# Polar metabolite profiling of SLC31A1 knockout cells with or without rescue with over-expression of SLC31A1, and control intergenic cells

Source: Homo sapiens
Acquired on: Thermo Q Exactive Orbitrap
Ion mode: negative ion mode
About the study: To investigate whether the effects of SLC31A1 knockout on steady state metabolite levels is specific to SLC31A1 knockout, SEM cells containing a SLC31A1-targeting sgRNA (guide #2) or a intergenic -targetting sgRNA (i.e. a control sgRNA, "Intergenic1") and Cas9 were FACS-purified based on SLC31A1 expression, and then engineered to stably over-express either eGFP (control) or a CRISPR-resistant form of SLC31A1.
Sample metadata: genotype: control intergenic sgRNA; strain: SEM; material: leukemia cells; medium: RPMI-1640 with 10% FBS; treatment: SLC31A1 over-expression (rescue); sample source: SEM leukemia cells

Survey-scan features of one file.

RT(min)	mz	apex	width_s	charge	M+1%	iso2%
2.92	203.094	1.0e6	6	-	-	-
2.92	185.046	9.9e5	14	-	-	-
2.92	72.993	9.8e5	8	-	-	-
2.92	232.924	9.8e5	4	-	-	-
2.92	243.100	9.8e5	3	-	-	-
2.92	180.078	9.8e5	6	-	-	-
2.92	219.089	9.8e5	6	-	-	-
2.92	183.067	9.5e5	6	-	-	-
2.92	174.078	9.5e5	6	-	-	-
2.92	213.089	9.3e5	18	-	-	-
2.92	200.058	9.3e5	6	-	-	-
2.92	204.089	9.0e5	16	-	-	-
2.92	230.105	9.0e5	4	-	-	-
2.92	112.999	9.0e5	57	-	-	-
2.92	154.026	8.9e5	6	-	-	-
2.92	165.030	8.9e5	6	-	-	-
2.92	112.015	8.9e5	8	-	-	-
2.92	235.083	8.8e5	4	-	-	-
2.92	104.025	8.8e5	8	-	-	-
2.92	255.100	8.7e5	3	-	-	-
2.92	112.040	8.7e5	10	-	-	-
2.92	86.025	8.6e5	40	-	-	-
2.92	87.009	8.5e5	13	-	-	-
2.92	240.089	8.4e5	3	-	-	-
2.92	246.100	8.3e5	4	-	-	-
2.92	195.052	8.2e5	6	-	-	-
2.92	219.052	8.2e5	6	-	-	-
2.92	128.035	8.2e5	22	-	-	-
2.92	215.057	8.2e5	6	-	-	-
2.92	165.078	8.1e5	18	-	-	-
2.92	227.068	8.1e5	4	-	-	-
2.92	188.046	8.1e5	6	-	-	-
2.92	274.095	8.0e5	5	-	-	-
2.92	256.084	7.9e5	3	-	-	-
2.92	206.057	7.9e5	5	-	-	-
2.92	161.083	7.9e5	16	-	-	-
2.92	176.058	7.8e5	8	-	-	-
2.92	345.041	7.8e5	8	-	-	-
2.92	168.078	7.7e5	5	-	-	-
2.92	231.088	7.7e5	3	-	-	-
2.92	271.095	7.7e5	5	-	-	-
2.92	234.100	7.7e5	4	-	-	-
2.92	223.074	7.7e5	3	-	-	-
2.92	136.015	7.6e5	6	-	-	-
2.92	259.095	7.6e5	3	-	-	-
2.92	164.083	7.5e5	6	-	-	-
2.92	151.015	7.5e5	6	-	-	-
2.92	210.052	7.5e5	6	-	-	-
2.92	242.068	7.4e5	3	-	-	-
2.92	229.084	7.4e5	3	-	-	-
2.92	267.100	7.3e5	4	-	-	-
2.92	84.009	7.2e5	10	-	-	-
2.92	258.099	7.2e5	4	-	-	-
2.92	245.079	7.2e5	5	-	-	-
2.92	253.085	7.2e5	5	-	-	-
2.92	360.041	7.1e5	8	-	-	-
2.92	257.115	7.1e5	5	-	-	-
2.92	212.094	7.1e5	22	-	-	-
2.92	216.052	7.1e5	6	-	-	-
2.92	231.100	7.0e5	6	-	-	-
2.92	247.084	7.0e5	5	-	-	-
2.92	154.014	6.9e5	72	-	-	-
2.92	390.052	6.9e5	16	-	-	-
2.92	229.072	6.9e5	3	-	-	-
2.92	182.047	6.9e5	6	-	-	-
2.92	88.004	6.8e5	13	-	-	-
2.92	163.051	6.8e5	6	-	-	-
2.92	179.000	6.8e5	6	-	-	-
2.92	283.095	6.8e5	5	-	-	-
2.92	191.094	6.7e5	18	-	-	-
2.92	141.067	6.6e5	5	-	-	-
2.92	257.079	6.6e5	4	-	-	-
2.92	260.079	6.5e5	5	-	-	-
2.92	249.063	6.5e5	6	-	-	-
2.92	212.058	6.5e5	6	-	-	-
2.92	372.041	6.5e5	3	-	-	-
2.92	98.036	6.5e5	6	-	-	-
2.92	403.046	6.4e5	6	-	-	-
2.92	199.074	6.4e5	5	-	-	-
2.92	285.111	6.4e5	5	-	-	-
2.92	239.105	6.4e5	4	-	-	-
2.92	236.078	6.4e5	3	-	-	-
2.92	269.079	6.2e5	5	-	-	-
2.92	169.025	6.1e5	6	-	-	-
2.92	413.067	6.1e5	5	-	-	-
2.92	228.052	6.1e5	4	-	-	-
2.92	123.031	6.0e5	6	-	-	-
2.92	237.089	6.0e5	3	-	-	-
2.92	154.947	6.0e5	6	-	-	-
2.92	103.004	5.9e5	6	-	-	-
2.92	152.035	5.9e5	19	-	-	-
2.92	178.073	5.8e5	5	-	-	-
2.92	130.014	5.8e5	6	-	-	-
2.92	429.062	5.8e5	10	-	-	-
2.92	262.094	5.7e5	4	-	-	-
2.92	361.036	5.7e5	11	-	-	-
2.92	239.068	5.7e5	5	-	-	-
2.92	269.115	5.6e5	5	-	-	-
2.92	440.079	5.6e5	16	-	-	-
2.92	128.008	5.6e5	10	-	-	-
2.92	146.047	5.5e5	5	-	-	-
2.92	261.110	5.5e5	5	-	-	-
2.92	264.074	5.5e5	6	-	-	-
2.92	415.047	5.5e5	7	-	-	-
2.92	246.063	5.4e5	5	-	-	-
2.92	224.094	5.4e5	4	-	-	-
2.92	244.119	5.4e5	8	-	-	-
2.92	362.020	5.4e5	5	-	-	-
2.92	426.063	5.3e5	8	-	-	-
2.92	177.030	5.3e5	14	-	-	-
2.92	260.116	5.3e5	5	-	-	-
2.92	364.036	5.3e5	11	-	-	-
2.92	388.036	5.3e5	5	-	-	-
2.92	400.047	5.3e5	4	-	-	-
2.92	301.106	5.2e5	6	-	-	-
2.92	162.078	5.2e5	14	-	-	-
2.92	406.046	5.2e5	12	-	-	-
2.92	268.095	5.2e5	5	-	-	-
2.92	277.106	5.0e5	5	-	-	-
2.92	234.063	4.9e5	4	-	-	-
2.92	247.095	4.9e5	5	-	-	-
2.92	227.105	4.9e5	5	-	-	-
2.92	270.100	4.9e5	5	-	-	-
2.92	385.036	4.9e5	8	-	-	-
2.92	273.110	4.9e5	6	-	-	-
2.92	401.067	4.8e5	14	-	-	-
2.95	261.937	2.3e6	8	-	-	-
2.95	99.020	2.0e6	10	-	-	-
2.95	90.010	1.7e6	6	-	-	-
2.95	101.061	1.2e6	48	-	-	-
2.95	93.009	1.2e6	8	-	-	-
2.95	139.007	7.7e5	11	-	-	-
2.95	94.030	6.3e5	10	-	-	-
2.95	407.002	6.2e5	19	1	23	-
2.95	238.977	5.9e5	6	-	-	-
2.95	97.004	5.7e5	6	-	-	-
2.95	74.025	5.1e5	45	-	-	-
2.97	106.996	8.6e5	8	-	-	-
2.97	420.170	5.5e5	26	-	-	-
3.05	190.054	8.3e5	21	-	-	-
3.05	93.034	8.1e5	35	-	-	-
3.05	820.571	4.8e5	29	-	-	-
3.08	91.040	7.4e5	77	-	-	-
3.11	138.019	4.8e6	6	-	-	-
3.11	143.035	3.3e6	16	1	7	-
3.11	178.984	9.6e5	13	-	-	-
3.11	178.985	9.0e5	21	-	-	-
3.11	179.000	8.1e5	6	-	-	-
3.11	397.947	7.9e5	5	-	-	-
3.12	353.049	1.6e6	12	1	23	-
3.13	161.047	7.4e5	11	-	-	-
3.13	119.025	6.7e5	19	-	-	-
3.13	164.046	6.1e5	5	-	-	-
3.16	296.114	6.0e5	12	-	-	-
3.19	220.018	3.5e6	5	1	12	-
3.19	151.997	9.5e5	11	-	-	-
3.21	122.991	3.3e6	8	-	-	-
3.21	132.057	3.3e6	18	-	-	-
3.21	131.036	1.7e6	19	-	-	-
3.21	157.052	1.6e6	14	-	-	-
3.21	175.062	1.5e6	18	-	-	-
3.21	189.078	1.1e6	18	-	-	-
3.21	198.078	8.9e5	18	-	-	-
3.21	166.061	8.5e5	19	-	-	-
3.21	152.046	8.2e5	16	-	-	-
3.21	172.062	8.1e5	11	-	-	-
3.21	179.000	8.0e5	10	-	-	-
3.21	138.067	7.8e5	19	-	-	-
3.21	179.057	7.5e5	19	-	-	-
3.21	216.089	7.4e5	18	-	-	-
3.21	179.991	7.2e5	32	-	-	-
3.21	144.057	7.0e5	18	-	-	-
3.21	146.072	6.8e5	11	-	-	-
3.21	225.089	6.6e5	3	-	-	-
3.21	200.094	6.0e5	10	-	-	-
3.21	135.056	5.7e5	11	-	-	-
3.21	243.100	5.4e5	8	-	-	-
3.21	135.068	5.4e5	11	-	-	-
3.21	160.063	5.3e5	10	-	-	-
3.21	212.094	5.2e5	10	-	-	-
3.21	178.998	5.1e5	6	-	-	-
3.21	230.104	5.0e5	4	-	-	-
3.24	107.036	5.3e6	18	-	-	-
3.24	145.052	2.7e6	18	-	-	-
3.24	163.062	2.0e6	18	-	-	-
3.24	120.057	1.8e6	14	-	-	-
3.24	171.067	1.6e6	18	-	-	-
3.24	130.041	1.5e6	13	-	-	-
3.24	133.052	1.3e6	18	-	-	-
3.24	186.078	1.3e6	8	-	-	-
3.24	147.067	1.0e6	19	-	-	-
3.24	162.067	9.4e5	18	-	-	-
3.24	177.078	8.4e5	19	-	-	-
3.24	160.051	6.9e5	18	-	-	-
3.24	173.083	6.3e5	10	-	-	-
3.24	202.073	6.2e5	19	-	-	-
3.24	214.073	5.7e5	13	-	-	-
3.24	133.041	5.4e5	19	-	-	-
3.27	149.047	6.6e5	13	-	-	-
3.27	165.019	5.6e5	30	-	-	-
